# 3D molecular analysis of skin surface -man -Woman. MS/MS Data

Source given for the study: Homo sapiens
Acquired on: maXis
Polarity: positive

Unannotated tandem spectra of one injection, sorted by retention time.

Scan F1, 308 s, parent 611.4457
peakList = [(91.0518, 62), (157.1945, 47), (171.1208, 76), (195.1366, 26), (227.0642, 59), (241.9964, 59), (245.1421, 68), (263.1273, 49), (291.1954, 40), (337.2782, 35), (346.1533, 68), (397.2151, 44), (407.1950, 57), (409.2131, 56), (439.2442, 54), (463.1941, 40), (503.2637, 69), (515.8758, 50), (519.2119, 76), (520.2189, 51), (523.2457, 59), (533.3757, 40), (540.1151, 53), (550.9438, 28), (555.8346, 18), (557.6703, 29), (564.6935, 29), (570.3436, 41), (576.3467, 59), (590.7662, 53), (591.3853, 41), (591.7483, 100), (596.2437, 44), (607.3236, 57), (609.3090, 49), (609.3866, 37)]

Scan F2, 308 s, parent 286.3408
peakList = [(101.0601, 24), (115.0510, 31), (125.1312, 19), (137.0938, 20), (146.1184, 21), (153.0929, 19), (163.1472, 25), (166.9816, 29), (201.1864, 21), (223.1000, 39), (225.1443, 17), (226.2465, 22), (227.9916, 28), (231.0906, 14), (233.0821, 19), (234.1313, 14), (235.9402, 23), (240.2230, 7), (247.2369, 19), (268.2616, 100), (269.2661, 19)]

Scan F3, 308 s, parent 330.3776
peakList = [(95.0825, 16), (108.0766, 33), (183.1120, 32), (193.1930, 36), (215.1450, 28), (264.2614, 32), (265.2716, 51), (270.2726, 38), (290.2556, 63), (291.0256, 56), (291.2497, 11), (292.2625, 46), (294.0272, 13), (294.2785, 100), (295.2806, 45), (300.1764, 55), (312.0820, 37), (312.3035, 39), (313.2079, 53), (317.1252, 9), (321.6662, 50)]

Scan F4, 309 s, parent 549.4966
peakList = [(97.0620, 46), (158.0214, 38), (165.1918, 38), (181.1358, 40), (193.1225, 46), (207.0738, 41), (209.1548, 42), (219.0943, 36), (236.2002, 37), (243.1245, 37), (249.1052, 37), (315.1831, 46), (322.8665, 54), (333.2852, 35), (334.1685, 34), (350.0477, 54), (351.2064, 36), (360.9305, 53), (363.9572, 51), (381.1539, 35), (389.1275, 37), (395.2073, 46), (409.9099, 38), (453.8636, 38), (461.1966, 38), (489.9885, 40), (527.0000, 100), (530.3016, 52), (531.4019, 37), (533.3162, 48), (539.0016, 59), (539.5283, 45), (546.3464, 55), (547.2695, 40), (547.3143, 50), (547.3620, 76)]

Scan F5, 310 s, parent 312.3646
peakList = [(103.0268, 8), (112.9860, 46), (135.0421, 62), (155.1060, 89), (194.1623, 51), (197.1151, 52), (211.1133, 100), (233.2311, 69), (240.0474, 22), (251.0088, 71), (273.0703, 58), (277.2156, 57), (280.2018, 49)]

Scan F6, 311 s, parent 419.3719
peakList = [(101.0521, 38), (109.0656, 54), (129.0544, 55), (133.9645, 32), (135.0768, 72), (135.1161, 95), (149.0141, 54), (205.0772, 58), (205.1627, 57), (249.0738, 69), (249.1303, 80), (258.9355, 91), (259.9547, 65), (302.8196, 65), (309.1715, 78), (331.9970, 60), (337.2345, 40), (346.0313, 74), (355.3089, 58), (356.2547, 40), (363.0354, 49), (373.2667, 43), (374.1629, 40), (375.1296, 63), (375.1643, 40), (382.9775, 63), (390.7856, 78), (391.1043, 17), (396.6841, 65), (399.1887, 46), (399.2245, 12), (405.1902, 68), (413.0217, 62), (414.4585, 28), (417.2155, 100), (417.2679, 77)]

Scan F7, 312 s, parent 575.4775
peakList = [(132.0553, 27), (139.0859, 26), (167.0305, 32), (189.1135, 27), (205.9586, 26), (227.1328, 65), (233.1734, 31), (245.1364, 28), (246.1495, 31), (256.2661, 33), (295.1987, 30), (295.2295, 28), (313.2045, 30), (314.2195, 37), (369.2465, 31), (370.2283, 49), (376.1747, 29), (387.2342, 69), (398.2352, 27), (415.2302, 55), (418.1854, 26), (438.2691, 30), (455.2762, 30), (457.3589, 31), (474.9154, 37), (480.5734, 35), (537.3675, 49), (539.3206, 63), (539.3702, 28), (551.3359, 32), (555.3444, 31), (556.7782, 26), (557.3303, 100), (559.3418, 41), (572.3652, 26), (573.2986, 30)]

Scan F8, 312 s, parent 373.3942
peakList = [(131.8781, 4), (137.0589, 46), (148.0877, 25), (217.1899, 25), (254.0125, 27), (254.2457, 100), (255.2380, 24), (268.2746, 34), (285.9262, 38), (320.8603, 56), (328.9478, 26), (334.1940, 42), (356.0631, 14), (359.1372, 20), (359.7899, 32)]

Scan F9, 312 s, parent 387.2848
peakList = [(175.0184, 62), (177.1306, 28), (216.9994, 38), (231.0756, 58), (233.1248, 64), (235.8700, 55), (254.9170, 61), (255.1617, 38), (270.9798, 61), (275.0928, 59), (281.2153, 54), (304.9840, 48), (310.9584, 85), (331.1295, 100), (338.8807, 59), (359.2390, 61), (364.8992, 52), (365.1463, 58), (369.1991, 56), (369.2297, 43), (369.2641, 52), (383.9403, 36), (385.2905, 58)]

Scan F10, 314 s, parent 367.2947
peakList = [(134.1050, 56), (177.0353, 61), (179.8847, 87), (205.7988, 78), (223.9450, 33), (253.9427, 59), (276.2094, 41), (282.9296, 85), (287.0005, 11), (320.6786, 89), (339.2179, 52), (347.2242, 65), (349.2292, 70), (349.7202, 100), (365.1365, 76)]

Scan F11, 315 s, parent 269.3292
peakList = [(97.9579, 61), (113.0938, 59), (131.9730, 65), (140.0944, 31), (146.8482, 92), (155.0720, 92), (159.1364, 100), (159.9658, 61), (199.0614, 94), (207.0595, 43), (208.1690, 51), (229.2072, 82), (235.0975, 92), (267.1644, 73)]

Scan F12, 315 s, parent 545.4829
peakList = [(135.0028, 76), (152.1172, 92), (176.0254, 84), (185.1262, 84), (240.1491, 67), (251.1507, 88), (292.2048, 73), (339.1922, 82), (353.1182, 59), (363.8130, 65), (412.0518, 94), (414.2439, 63), (437.1826, 69), (449.2886, 63), (450.1663, 67), (450.9434, 61), (453.8890, 78), (454.5548, 33), (474.8460, 53), (477.0077, 69), (477.2598, 100), (498.7658, 94), (500.9990, 39), (502.8757, 76), (505.3149, 82), (507.2759, 80), (508.9803, 86), (510.0132, 69), (513.5783, 53), (524.3754, 65), (542.3096, 74), (542.4161, 69), (542.7916, 82), (543.3526, 53)]
